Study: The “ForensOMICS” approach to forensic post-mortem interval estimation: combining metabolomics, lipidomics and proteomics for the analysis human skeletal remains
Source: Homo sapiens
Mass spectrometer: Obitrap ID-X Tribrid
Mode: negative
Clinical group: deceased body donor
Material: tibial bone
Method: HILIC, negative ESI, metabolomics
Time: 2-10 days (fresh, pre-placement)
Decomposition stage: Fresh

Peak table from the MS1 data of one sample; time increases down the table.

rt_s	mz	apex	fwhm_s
492	847.626	8.6e4	4
492	1041.719	7.6e4	15
492	649.371	4.3e4	10
492	1033.713	1.6e5	34
492	769.581	1.5e5	5
492	719.579	4.8e4	6
492	840.564	4.4e4	17
492	601.514	4.3e4	3
493	783.561	1.2e5	5
493	599.327	5.0e4	45
493	957.735	2.3e5	11
493	892.654	2.0e5	7
493	609.344	1.8e5	5
493	821.649	8.6e4	7
493	791.563	6.3e4	5
493	1036.726	4.4e4	3
493	759.521	4.3e4	18
493	861.605	4.2e4	5
494	1014.707	1.4e5	6
494	623.527	4.4e4	5
494	599.317	4.3e4	5
495	726.542	1.2e5	5
495	936.543	6.1e4	3
495	935.536	4.6e4	4
495	875.621	1.9e5	5
495	958.739	1.7e5	12
495	864.625	1.4e5	7
495	873.566	1.4e5	5
495	773.567	1.1e5	4
495	879.549	1.1e5	5
495	867.548	1.1e5	6
495	885.565	1.0e5	5
495	610.347	9.5e4	5
495	942.561	7.0e4	5
495	895.643	6.2e4	12
495	799.546	5.9e4	5
496	795.558	1.3e5	3
496	1183.949	1.0e5	4
496	915.651	8.4e4	8
496	1069.865	6.9e4	4
